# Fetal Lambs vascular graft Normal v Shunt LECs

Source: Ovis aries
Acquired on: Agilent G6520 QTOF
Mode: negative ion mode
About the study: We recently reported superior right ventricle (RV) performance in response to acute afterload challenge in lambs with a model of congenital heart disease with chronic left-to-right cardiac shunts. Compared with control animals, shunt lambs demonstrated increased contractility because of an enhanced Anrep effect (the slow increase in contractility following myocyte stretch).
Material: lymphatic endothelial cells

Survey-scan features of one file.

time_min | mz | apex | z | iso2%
17.57 | 133.014 | 1.3e3 | - | -
17.57 | 592.066 | 1.3e3 | - | -
17.57 | 196.876 | 1.0e3 | - | -
17.57 | 150.981 | 9.4e2 | - | -
17.59 | 749.092 | 1.5e3 | 1 | -
17.59 | 410.844 | 8.8e2 | - | -
17.60 | 305.217 | 9.6e2 | - | -
17.60 | 134.875 | 9.3e2 | - | -
17.62 | 265.148 | 1.2e3 | - | -
17.64 | 396.217 | 9.6e2 | - | -
17.65 | 691.982 | 9.5e2 | - | -
17.69 | 412.833 | 1.0e3 | - | -
17.70 | 256.237 | 1.1e3 | - | -
17.72 | 410.853 | 1.0e3 | - | -
17.74 | 196.879 | 1.1e3 | - | -
17.75 | 174.953 | 1.5e3 | - | -
17.75 | 227.199 | 9.6e2 | - | -
17.77 | 276.949 | 1.1e3 | - | -
17.77 | 325.179 | 9.7e2 | - | -
17.77 | 414.817 | 8.8e2 | - | -
17.79 | 259.020 | 1.5e3 | - | -
17.79 | 265.145 | 9.2e2 | - | -
17.80 | 173.957 | 1.2e3 | - | -
17.80 | 407.280 | 9.4e2 | - | -
17.80 | 310.899 | 9.2e2 | - | -
17.80 | 300.989 | 8.7e2 | - | -
17.82 | 201.026 | 1.2e3 | - | -
17.84 | 256.234 | 1.2e3 | - | -
17.85 | 116.961 | 1.8e3 | - | -
17.85 | 143.107 | 1.4e3 | - | -
17.87 | 122.968 | 1.7e3 | - | -
17.87 | 194.936 | 1.5e3 | - | -
17.87 | 258.918 | 1.5e3 | 1 | -
17.87 | 289.032 | 1.3e3 | - | -
17.87 | 336.895 | 1.3e3 | - | -
17.87 | 325.009 | 1.2e3 | - | -
17.89 | 956.979 | 1.2e3 | - | -
17.89 | 581.365 | 9.5e2 | - | -
17.90 | 396.854 | 1.3e3 | - | -
17.90 | 252.904 | 1.0e3 | - | -
17.90 | 192.885 | 1.0e3 | - | -
17.92 | 231.050 | 1.2e3 | 1 | -
17.92 | 155.949 | 9.7e2 | - | -
17.94 | 136.937 | 1.9e3 | - | -
17.94 | 436.857 | 1.1e3 | - | -
17.94 | 408.858 | 1.1e3 | - | -
17.94 | 188.938 | 1.1e3 | - | -
17.95 | 244.965 | 2.3e3 | - | -
17.95 | 391.571 | 1.3e3 | - | -
17.97 | 292.892 | 1.3e3 | - | -
17.97 | 156.949 | 9.3e2 | - | -
17.97 | 176.985 | 9.3e2 | - | -
17.97 | 300.995 | 8.9e2 | - | -
18.00 | 259.024 | 1.4e3 | - | -
18.00 | 384.968 | 1.1e3 | - | -
18.00 | 412.830 | 9.9e2 | - | -
18.00 | 352.855 | 9.8e2 | - | -
18.00 | 474.843 | 9.7e2 | - | -
18.00 | 422.841 | 9.0e2 | - | -
18.02 | 223.020 | 9.3e2 | - | -
18.04 | 276.945 | 9.5e2 | - | -
18.05 | 438.955 | 2.3e3 | - | -
18.05 | 342.967 | 1.4e3 | - | -
18.05 | 265.147 | 1.4e3 | - | -
18.05 | 508.948 | 1.3e3 | - | -
18.05 | 534.947 | 9.4e2 | - | -
18.05 | 340.969 | 9.0e2 | - | -
18.09 | 377.992 | 1.1e3 | - | -
18.10 | 243.969 | 1.0e3 | - | -
18.10 | 160.963 | 9.8e2 | - | -
18.10 | 223.025 | 9.3e2 | - | -
18.12 | 424.837 | 1.1e3 | - | -
18.14 | 199.000 | 2.2e3 | - | -
18.14 | 596.973 | 1.9e3 | - | -
18.14 | 298.989 | 1.8e3 | - | -
18.14 | 505.033 | 1.7e3 | - | -
18.14 | 616.989 | 1.4e3 | 1 | -
18.15 | 374.968 | 1.7e3 | - | -
18.15 | 871.027 | 1.5e3 | - | -
18.15 | 616.979 | 1.3e3 | - | -
18.15 | 610.980 | 1.0e3 | - | -
18.15 | 434.878 | 9.0e2 | - | -
18.15 | 400.971 | 8.9e2 | - | -
18.17 | 96.970 | 2.3e3 | - | -
18.17 | 372.982 | 1.3e3 | - | -
18.17 | 138.979 | 1.3e3 | - | -
18.19 | 638.074 | 1.8e3 | 1 | -
18.19 | 281.022 | 1.1e3 | - | -
18.19 | 544.975 | 1.0e3 | - | -
18.19 | 297.150 | 1.0e3 | - | -
18.19 | 602.983 | 9.0e2 | - | -
18.19 | 609.047 | 8.7e2 | - | -
18.22 | 481.048 | 2.0e3 | - | -
18.22 | 474.034 | 1.5e3 | - | -
18.22 | 201.024 | 1.3e3 | - | -
18.24 | 333.022 | 1.9e3 | - | -
18.24 | 491.018 | 1.2e3 | - | -
18.25 | 301.007 | 2.1e3 | - | -
18.25 | 256.898 | 1.1e3 | - | -
18.25 | 227.201 | 1.0e3 | - | -
